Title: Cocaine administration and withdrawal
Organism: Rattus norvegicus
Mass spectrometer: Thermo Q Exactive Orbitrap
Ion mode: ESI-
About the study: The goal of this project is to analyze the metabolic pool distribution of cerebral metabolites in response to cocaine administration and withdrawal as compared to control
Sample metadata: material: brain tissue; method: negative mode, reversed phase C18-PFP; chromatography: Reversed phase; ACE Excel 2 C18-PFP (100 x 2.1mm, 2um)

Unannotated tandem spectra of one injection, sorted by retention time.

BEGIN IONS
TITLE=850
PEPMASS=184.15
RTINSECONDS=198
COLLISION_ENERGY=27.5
69.01 25
88.97 100
100.95 25
109.10 17
122.88 12
139.03 83
140.07 30
141.07 47
150.40 12
153.22 21
154.82 14
165.01 80
166.01 24
167.03 27
END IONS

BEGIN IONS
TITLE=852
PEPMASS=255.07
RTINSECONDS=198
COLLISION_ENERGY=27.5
112.93 12
190.96 10
192.00 16
193.09 12
210.15 17
211.08 100
212.19 27
225.93 42
228.33 15
235.92 28
237.08 80
240.19 24
241.97 12
255.17 53
END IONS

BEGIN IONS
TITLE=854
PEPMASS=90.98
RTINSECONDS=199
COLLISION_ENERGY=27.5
58.97 5
70.93 8
88.83 4
91.03 100
END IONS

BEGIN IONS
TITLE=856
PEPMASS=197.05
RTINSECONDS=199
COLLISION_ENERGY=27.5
125.02 100
152.02 3
153.05 10
154.07 5
164.95 36
178.85 6
181.02 18
182.02 2
197.00 2
END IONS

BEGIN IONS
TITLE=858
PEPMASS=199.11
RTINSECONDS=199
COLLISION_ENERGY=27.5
111.04 7
125.06 9
125.99 12
127.04 30
137.03 15
141.18 8
155.00 34
155.93 10
166.96 11
171.02 7
181.12 100
182.22 13
183.02 23
199.14 66
END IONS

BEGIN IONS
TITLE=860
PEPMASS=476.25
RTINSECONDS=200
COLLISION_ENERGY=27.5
194.15 3
281.06 100
282.16 9
END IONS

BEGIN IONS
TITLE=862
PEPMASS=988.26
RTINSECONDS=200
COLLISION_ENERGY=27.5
761.45 3
877.08 5
905.08 3
921.46 3
957.11 24
958.03 11
965.96 72
966.71 100
968.98 15
969.62 14
970.35 8
971.32 4
973.48 3
977.85 7
END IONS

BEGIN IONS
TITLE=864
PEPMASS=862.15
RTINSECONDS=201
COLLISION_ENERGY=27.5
723.75 41
749.93 8
751.39 11
763.64 53
764.53 10
772.66 100
773.72 14
800.31 7
817.43 9
830.88 26
831.51 7
844.18 58
844.99 23
853.03 40
END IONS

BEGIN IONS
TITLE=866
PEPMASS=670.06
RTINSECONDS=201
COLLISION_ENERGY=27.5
483.92 16
561.07 6
583.16 38
604.73 7
625.19 8
643.82 9
645.89 12
650.26 19
650.93 12
652.13 8
654.80 100
656.94 8
659.28 11
659.97 7
END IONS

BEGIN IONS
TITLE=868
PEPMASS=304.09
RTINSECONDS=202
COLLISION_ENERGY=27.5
99.06 3
173.03 2
226.19 4
260.15 100
END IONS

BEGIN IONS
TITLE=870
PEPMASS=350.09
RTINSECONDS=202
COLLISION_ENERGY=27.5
211.15 11
245.07 18
263.03 100
332.21 2
END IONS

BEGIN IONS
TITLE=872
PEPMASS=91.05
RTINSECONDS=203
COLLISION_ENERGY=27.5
59.02 4
70.91 7
88.91 3
90.95 100
END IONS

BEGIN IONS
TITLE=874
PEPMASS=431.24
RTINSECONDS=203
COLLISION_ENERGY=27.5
241.23 13
273.13 24
275.20 20
305.18 33
306.19 13
319.13 85
320.04 11
349.13 100
350.22 25
351.17 81
352.17 13
355.25 11
412.40 14
413.21 13
END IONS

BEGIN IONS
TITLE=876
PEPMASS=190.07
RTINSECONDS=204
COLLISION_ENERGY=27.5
146.28 7
146.95 100
147.99 9
171.07 3
175.03 17
176.06 2
189.92 41
END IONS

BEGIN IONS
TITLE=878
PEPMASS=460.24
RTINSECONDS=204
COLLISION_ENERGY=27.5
137.02 4
281.02 100
282.11 11
END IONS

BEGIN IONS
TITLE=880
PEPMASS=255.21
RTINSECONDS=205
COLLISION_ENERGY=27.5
84.93 3
123.93 3
153.05 2
154.01 14
193.16 95
194.19 18
209.90 6
211.08 8
237.05 100
238.11 20
255.24 6
END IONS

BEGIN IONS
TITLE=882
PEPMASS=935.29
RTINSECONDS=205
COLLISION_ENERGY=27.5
539.23 96
540.33 27
557.37 10
619.21 44
620.20 17
637.17 100
638.21 32
905.08 11
911.19 12
915.46 10
917.28 41
918.12 36
924.70 17
925.96 60
END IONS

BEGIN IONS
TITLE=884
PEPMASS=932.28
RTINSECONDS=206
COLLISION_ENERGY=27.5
820.63 13
840.92 3
870.21 5
899.89 4
900.65 9
901.35 4
908.93 52
909.66 100
910.64 12
912.62 3
913.89 17
914.79 30
915.73 7
923.27 3
END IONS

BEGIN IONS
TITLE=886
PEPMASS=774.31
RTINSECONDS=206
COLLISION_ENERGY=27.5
648.16 8
663.35 100
664.14 8
707.94 7
714.02 85
714.66 31
718.52 31
743.58 6
744.53 7
752.97 9
754.75 13
758.40 13
759.16 8
765.20 20
END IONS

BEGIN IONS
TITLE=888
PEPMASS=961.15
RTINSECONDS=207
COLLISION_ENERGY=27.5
733.16 14
739.57 60
779.89 16
819.63 16
849.41 64
850.79 100
908.81 14
933.53 15
936.99 16
939.30 27
941.52 27
942.73 60
943.60 34
946.02 51
END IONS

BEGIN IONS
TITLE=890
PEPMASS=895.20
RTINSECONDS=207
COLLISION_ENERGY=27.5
783.17 4
787.60 3
796.05 3
841.21 6
850.02 17
850.66 10
856.22 28
862.18 8
865.30 100
871.18 90
872.07 11
877.10 13
879.89 67
880.54 45
END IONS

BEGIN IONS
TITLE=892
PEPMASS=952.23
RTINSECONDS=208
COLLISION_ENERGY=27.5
907.23 21
908.13 4
912.95 15
913.79 16
919.01 7
919.93 7
922.12 86
922.93 17
928.24 100
929.01 13
933.91 8
934.74 9
936.91 47
937.53 43
END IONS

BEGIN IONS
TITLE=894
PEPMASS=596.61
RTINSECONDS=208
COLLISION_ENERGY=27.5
556.59 2
566.56 14
567.26 4
570.73 8
576.63 100
580.59 29
581.47 2
586.34 40
END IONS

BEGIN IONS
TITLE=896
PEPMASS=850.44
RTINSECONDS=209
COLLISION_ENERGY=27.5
627.42 4
739.61 100
740.48 6
END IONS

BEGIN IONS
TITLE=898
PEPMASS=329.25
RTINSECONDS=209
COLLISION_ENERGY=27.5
253.22 5
267.35 3
271.20 100
272.22 14
285.30 4
311.12 31
312.10 7
END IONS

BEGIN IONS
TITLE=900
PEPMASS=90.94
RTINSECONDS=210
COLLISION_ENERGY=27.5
58.92 5
70.93 10
88.97 5
90.88 100
END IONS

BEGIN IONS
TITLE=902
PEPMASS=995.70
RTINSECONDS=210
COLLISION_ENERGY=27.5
942.09 7
951.21 5
955.87 5
964.30 9
965.40 9
969.23 13
971.31 5
972.12 6
973.70 6
975.92 7
976.69 23
977.73 100
978.61 43
985.24 19
END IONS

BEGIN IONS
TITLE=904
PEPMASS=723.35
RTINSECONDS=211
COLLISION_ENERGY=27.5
667.23 3
689.07 5
696.67 8
703.38 18
707.79 100
711.05 4
712.18 11
END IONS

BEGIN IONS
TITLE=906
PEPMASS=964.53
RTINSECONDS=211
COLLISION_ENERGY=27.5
708.24 3
717.15 13
926.13 5
933.89 4
938.15 24
939.02 3
943.65 95
944.29 100
946.78 8
947.76 3
948.49 2
949.90 85
952.53 23
953.24 7
END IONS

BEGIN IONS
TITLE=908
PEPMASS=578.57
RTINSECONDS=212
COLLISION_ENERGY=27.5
459.17 3
477.78 6
483.49 12
484.19 11
562.57 13
563.41 2
566.15 100
567.64 2
569.64 28
END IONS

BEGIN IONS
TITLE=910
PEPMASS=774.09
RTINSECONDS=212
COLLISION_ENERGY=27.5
717.23 4
726.09 5
754.24 20
754.85 4
758.52 100
760.93 3
762.86 7
END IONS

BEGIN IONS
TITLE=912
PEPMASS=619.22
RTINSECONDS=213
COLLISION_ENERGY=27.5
472.17 3
474.29 3
477.75 4
478.43 3
483.81 12
603.17 21
606.71 100
608.05 5
609.08 2
610.17 13
END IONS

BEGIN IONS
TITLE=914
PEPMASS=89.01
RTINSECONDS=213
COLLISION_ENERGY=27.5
88.05 4
89.04 100
END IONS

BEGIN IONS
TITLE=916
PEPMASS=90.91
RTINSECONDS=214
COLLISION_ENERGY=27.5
58.95 5
70.93 8
88.91 4
90.89 100
END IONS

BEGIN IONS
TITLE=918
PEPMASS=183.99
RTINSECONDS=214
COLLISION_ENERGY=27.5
68.94 13
88.93 76
93.14 6
97.06 18
100.89 18
109.00 27
124.90 16
138.91 89
140.19 19
141.08 8
154.76 9
156.05 6
165.16 100
168.14 7
END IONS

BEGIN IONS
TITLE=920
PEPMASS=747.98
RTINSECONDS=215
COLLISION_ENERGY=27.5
516.74 10
667.05 13
689.12 14
692.63 11
703.69 99
709.82 8
710.86 10
714.11 19
714.74 100
728.29 12
732.36 50
732.99 20
736.65 19
737.25 13
END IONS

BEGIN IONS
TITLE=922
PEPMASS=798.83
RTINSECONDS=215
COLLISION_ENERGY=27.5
739.27 2
744.73 2
750.22 4
754.42 49
755.26 6
760.86 8
765.34 100
766.19 6
766.89 3
775.45 6
776.24 7
783.24 28
784.25 3
787.65 19
END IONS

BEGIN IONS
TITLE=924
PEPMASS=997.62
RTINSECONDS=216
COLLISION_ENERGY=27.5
708.54 3
766.53 4
943.05 4
964.72 6
965.44 3
970.85 9
976.95 100
977.62 30
978.34 29
979.28 25
981.65 6
982.80 52
983.64 6
985.51 5
END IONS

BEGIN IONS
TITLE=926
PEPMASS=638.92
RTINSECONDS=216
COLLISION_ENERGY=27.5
516.74 19
517.50 7
541.79 8
600.01 10
603.26 100
604.13 7
608.35 7
612.02 46
612.89 13
614.57 6
618.20 7
622.37 15
626.39 79
630.04 17
END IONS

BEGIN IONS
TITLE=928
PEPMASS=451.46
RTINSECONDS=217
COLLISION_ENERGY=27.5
225.10 100
226.18 13
333.30 3
351.31 2
367.27 14
368.32 2
433.36 55
434.43 14
END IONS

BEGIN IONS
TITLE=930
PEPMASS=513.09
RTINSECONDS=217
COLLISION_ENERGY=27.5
351.16 3
451.43 100
494.24 5
495.33 6
END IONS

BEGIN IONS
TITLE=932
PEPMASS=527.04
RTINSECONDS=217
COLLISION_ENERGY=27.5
298.21 17
339.68 11
382.11 10
414.12 11
451.35 100
452.06 19
468.10 17
471.35 20
482.56 34
491.34 12
495.90 11
508.23 12
509.20 26
516.70 11
END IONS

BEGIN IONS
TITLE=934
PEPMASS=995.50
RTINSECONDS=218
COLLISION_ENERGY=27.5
461.16 29
719.23 29
749.32 67
750.30 26
950.22 16
951.30 57
955.13 23
964.23 97
971.35 29
973.18 100
974.06 45
976.80 36
977.71 87
978.60 22
END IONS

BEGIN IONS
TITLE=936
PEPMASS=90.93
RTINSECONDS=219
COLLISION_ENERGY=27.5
59.02 4
70.92 7
89.04 3
90.89 100
END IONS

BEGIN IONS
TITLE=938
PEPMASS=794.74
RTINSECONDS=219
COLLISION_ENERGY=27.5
374.99 3
657.41 3
672.58 2
717.03 4
717.96 3
740.48 4
742.28 13
743.48 5
750.23 2
772.28 3
776.76 31
777.59 13
785.44 98
786.19 100
END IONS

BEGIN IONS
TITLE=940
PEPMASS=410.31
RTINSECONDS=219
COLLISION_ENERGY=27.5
127.92 27
129.06 3
219.17 12
220.05 5
263.18 58
264.22 10
281.11 60
282.16 9
329.08 7
366.20 5
367.31 6
391.41 6
392.27 100
393.37 18
END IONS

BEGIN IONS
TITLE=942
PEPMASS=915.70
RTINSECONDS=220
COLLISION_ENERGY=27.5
838.44 3
897.85 11
898.72 5
906.70 100
907.61 18
END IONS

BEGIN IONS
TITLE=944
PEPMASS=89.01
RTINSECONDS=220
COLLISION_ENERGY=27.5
88.04 4
88.96 100
END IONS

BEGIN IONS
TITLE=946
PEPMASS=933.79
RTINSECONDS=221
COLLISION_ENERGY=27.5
591.31 8
645.92 5
674.38 4
681.68 32
682.49 5
700.85 9
701.57 5
709.39 16
710.20 100
711.04 16
758.70 9
767.72 10
833.70 12
924.72 13
END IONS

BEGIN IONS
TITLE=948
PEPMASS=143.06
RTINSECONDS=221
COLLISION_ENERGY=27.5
98.94 2
113.02 1
125.08 1
143.03 100
END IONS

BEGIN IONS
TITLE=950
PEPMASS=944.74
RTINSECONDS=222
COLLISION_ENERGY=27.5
613.45 11
685.45 12
692.63 22
720.03 7
721.13 100
722.16 22
769.79 6
778.67 20
780.16 5
831.87 7
834.53 5
844.62 5
885.82 4
912.73 5
END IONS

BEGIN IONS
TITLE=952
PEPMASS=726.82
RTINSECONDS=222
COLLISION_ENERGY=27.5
674.14 4
696.17 12
697.20 2
700.10 6
702.60 2
706.52 5
707.13 12
708.05 3
710.26 3
711.21 100
713.30 4
715.65 6
716.85 3
END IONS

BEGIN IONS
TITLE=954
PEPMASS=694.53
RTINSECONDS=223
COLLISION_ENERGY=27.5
672.42 7
679.05 4
683.48 100
END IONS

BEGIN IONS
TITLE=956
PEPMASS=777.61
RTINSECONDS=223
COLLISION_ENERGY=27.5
709.08 3
717.06 11
718.00 5
725.81 10
726.47 8
753.32 3
757.39 3
758.00 19
761.44 9
762.13 100
763.44 3
764.36 8
766.30 5
767.16 3
END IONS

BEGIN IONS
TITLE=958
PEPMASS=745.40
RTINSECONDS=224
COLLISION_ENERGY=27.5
701.29 3
726.22 3
729.74 12
730.42 5
734.14 100
734.89 33
END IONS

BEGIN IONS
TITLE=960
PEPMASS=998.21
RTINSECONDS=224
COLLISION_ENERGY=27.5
710.19 14
719.46 10
738.70 10
745.69 54
746.55 12
765.21 14
773.91 100
774.53 65
775.14 27
823.17 8
897.73 11
980.23 11
988.45 12
989.28 13
END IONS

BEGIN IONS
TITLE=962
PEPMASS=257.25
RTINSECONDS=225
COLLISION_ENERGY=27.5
195.10 52
196.09 8
239.17 100
240.19 14
END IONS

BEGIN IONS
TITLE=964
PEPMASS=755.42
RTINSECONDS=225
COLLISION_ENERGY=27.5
717.09 4
728.44 2
731.44 3
735.40 10
739.89 100
742.08 2
744.22 12
END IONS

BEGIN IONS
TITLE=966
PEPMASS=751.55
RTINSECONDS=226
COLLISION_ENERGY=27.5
511.02 7
516.88 8
674.22 15
696.17 38
702.72 11
706.91 33
708.53 15
713.33 12
717.79 88
718.43 19
725.10 8
731.43 19
735.83 100
739.97 19
END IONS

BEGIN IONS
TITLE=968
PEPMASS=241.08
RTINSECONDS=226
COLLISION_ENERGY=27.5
198.00 100
199.09 12
223.00 2
224.69 2
END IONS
